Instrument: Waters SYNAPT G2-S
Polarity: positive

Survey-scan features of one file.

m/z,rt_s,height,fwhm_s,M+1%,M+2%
311.294,825,1.8e3,14,-,-
399.282,825,1.6e3,5,-,-
746.520,825,1.3e3,5,-,-
535.324,825,1.2e3,6,-,-
619.376,825,1.2e3,8,-,-
609.362,825,1.1e3,9,-,-
343.073,825,1.0e3,17,-,-
381.275,826,4.4e3,16,-,-
312.326,826,4.3e3,11,-,-
493.350,826,2.2e3,9,-,-
772.585,826,2.0e3,30,-,-
465.239,826,1.5e3,21,-,-
792.548,826,1.3e3,13,-,-
311.258,826,1.1e3,9,-,-
428.283,827,3.6e3,61,-,-
694.632,827,3.3e3,12,44,-
787.604,827,2.6e3,14,-,-
811.601,827,1.7e3,14,-,-
763.504,827,1.0e3,10,-,-
772.575,827,1.0e3,10,-,-
413.296,827,8.5e2,9,-,-
722.507,828,2.8e3,49,-,-
651.432,828,1.4e3,10,-,-
372.349,828,1.3e3,9,-,-
666.625,828,1.2e3,11,-,-
399.250,828,1.2e3,15,-,-
774.521,828,1.0e3,10,-,-
411.312,828,1.0e3,10,-,-
400.381,828,1.0e3,10,-,-
739.512,828,9.6e2,7,-,-
269.149,828,9.1e2,13,-,-
772.516,829,6.4e3,17,-,-
716.555,829,3.0e3,14,57,-
791.470,829,2.6e3,12,-,-
476.407,829,2.1e3,7,-,-
339.289,829,2.1e3,71,-,-
539.355,829,1.7e3,10,-,-
846.526,829,1.6e3,7,-,-
695.458,829,1.2e3,15,-,-
792.493,829,1.2e3,6,-,-
454.425,830,4.7e3,10,-,-
775.484,830,2.7e3,13,-,-
268.263,830,2.4e3,11,-,-
436.414,830,1.9e3,8,-,-
677.404,830,1.2e3,19,-,-
429.246,830,1.2e3,12,-,-
621.367,830,1.1e3,9,-,-
212.202,830,1.0e3,9,-,-
182.191,830,9.3e2,14,-,-
304.303,832,3.6e3,17,-,-
360.324,832,2.3e3,11,-,-
240.232,832,2.1e3,10,-,-
254.248,832,1.9e3,11,-,-
266.173,832,1.6e3,10,-,-
742.546,832,1.6e3,22,-,-
226.217,832,1.1e3,9,-,-
198.186,832,1.0e3,7,-,-
740.503,832,9.8e2,14,-,-
563.302,832,9.6e2,10,-,-
672.527,833,3.1e3,4,-,-
483.332,833,2.2e3,11,-,-
670.562,833,1.2e3,13,-,-
726.538,833,1.1e3,12,-,-
296.294,833,1.1e3,11,-,-
693.439,833,9.6e2,6,-,-
453.783,833,9.4e2,7,-,-
675.508,834,1.9e3,14,-,-
664.458,834,1.7e3,15,-,-
762.510,834,1.4e3,8,-,-
497.304,834,1.3e3,11,-,-
149.133,834,1.0e3,7,-,-
111.117,834,9.5e2,6,-,-
188.094,834,8.1e2,14,-,-
327.221,835,5.3e3,6,-,-
628.498,835,3.9e3,5,43,-
681.370,835,3.3e3,21,56,-
758.497,835,3.1e3,12,-,-
775.470,835,1.8e3,7,-,-
824.544,835,1.6e3,12,-,-
681.381,835,1.3e3,10,-,-
769.549,835,1.0e3,7,-,-
736.511,836,5.8e3,11,45,-
718.543,836,2.3e3,11,-,-
722.518,836,1.7e3,20,-,-
452.288,836,1.6e3,14,-,-
747.522,836,1.5e3,15,-,-
663.436,836,1.5e3,12,-,-
478.329,836,1.4e3,19,-,-
651.533,836,1.1e3,20,-,-
600.499,836,1.1e3,11,-,-
697.432,836,8.4e2,7,-,-
484.282,836,7.6e2,8,-,-
584.471,837,4.3e3,5,-,-
512.339,837,2.1e3,34,-,-
589.475,837,1.5e3,7,-,-
605.405,837,1.5e3,16,-,-
682.634,837,1.4e3,13,-,-
753.513,837,1.3e3,13,-,-
752.494,837,1.1e3,9,-,-
703.580,837,1.1e3,8,-,-
811.603,837,1.0e3,7,-,-
758.489,838,2.7e3,11,-,-
762.500,838,2.0e3,8,-,-
763.483,838,1.5e3,9,-,-
372.345,838,1.4e3,14,-,-
738.543,838,1.1e3,8,-,-
667.410,838,9.5e2,7,-,-
540.446,839,4.9e3,6,-,-
497.311,839,2.9e3,7,-,-
706.585,839,2.2e3,6,-,-
752.532,839,1.5e3,11,-,-
529.352,839,1.3e3,20,-,-
786.481,839,1.1e3,6,-,-
723.527,839,8.1e2,6,-,-
327.225,840,5.3e3,8,-,-
496.420,840,3.7e3,6,-,-
799.528,840,2.9e3,18,-,-
479.393,840,2.8e3,4,-,-
652.614,840,2.6e3,5,-,-
757.537,840,2.2e3,5,-,-
778.526,840,1.7e3,9,-,-
621.378,840,1.6e3,24,-,-
619.374,840,1.5e3,11,-,-
706.512,840,1.3e3,13,-,-
653.377,840,1.2e3,7,-,-
428.373,840,9.9e2,13,-,-
231.135,840,9.8e2,18,-,-
435.367,841,3.5e3,6,-,-
652.622,841,3.4e3,12,51,-
744.543,841,3.1e3,6,-,-
607.384,841,2.2e3,11,-,-
313.237,841,1.9e3,8,-,-
763.592,841,1.6e3,21,-,-
691.438,841,1.1e3,7,-,-
822.547,841,1.0e3,14,-,-
411.310,841,8.9e2,8,-,-
939.594,842,4.8e3,7,55,-
391.340,842,4.1e3,5,-,-
457.349,842,3.9e3,6,-,-
413.323,842,3.9e3,5,-,-
415.173,842,3.2e3,6,-,-
325.272,842,2.5e3,9,-,-
718.534,842,2.2e3,25,-,-
762.465,842,2.0e3,13,-,-
483.332,842,1.8e3,8,-,-
607.403,842,1.7e3,12,-,-
643.430,842,1.6e3,8,-,-
610.577,842,1.3e3,29,-,-
593.367,842,1.2e3,19,-,-
623.384,842,1.1e3,9,-,-
263.237,842,1.0e3,10,-,-
766.579,842,9.6e2,6,-,-
565.360,843,3.8e3,8,46,-
609.374,843,3.7e3,15,40,-
703.506,843,3.3e3,8,-,-
327.289,843,3.3e3,7,-,-
385.272,843,2.7e3,16,-,-
794.506,843,2.4e3,20,-,-
471.235,843,2.1e3,7,-,-
774.550,843,1.5e3,18,-,-
779.485,843,1.4e3,7,-,-
524.473,843,1.4e3,8,-,-
177.115,843,1.4e3,6,-,-
719.547,843,1.3e3,7,-,-
739.511,843,1.1e3,9,-,-
643.415,844,6.0e3,12,39,-
280.096,844,4.4e3,147,-,-
369.296,844,3.9e3,7,-,-
765.527,844,1.7e3,20,-,-
739.479,844,1.4e3,12,-,-
511.305,844,9.6e2,6,-,-
854.557,844,9.5e2,11,-,-
610.182,845,2.1e3,33,-,-
657.308,845,2.1e3,61,-,-
483.340,845,1.9e3,18,-,-
563.071,845,1.8e3,7,-,-
577.444,845,1.8e3,15,-,-
304.299,845,1.6e3,15,-,-
703.577,845,1.6e3,10,-,-
723.503,845,1.6e3,7,-,-
607.508,845,1.3e3,16,-,-
599.089,845,1.2e3,14,-,-
521.292,845,1.2e3,6,-,-
311.257,845,1.0e3,8,-,-
722.480,845,1.0e3,15,-,-
607.392,846,2.9e3,27,-,-
786.496,846,2.5e3,6,-,-
735.574,846,1.7e3,7,-,-
323.157,846,1.5e3,15,-,-
709.462,846,1.3e3,7,-,-
792.497,846,1.2e3,13,-,-
633.505,846,1.1e3,6,-,-
772.590,846,1.1e3,8,-,-
681.491,847,3.0e3,10,-,-
620.157,847,2.5e3,37,-,-
585.357,847,2.4e3,7,-,-
328.320,847,2.2e3,5,-,-
615.501,847,1.9e3,10,-,-
761.457,847,1.9e3,12,-,-
513.350,847,1.9e3,31,-,-
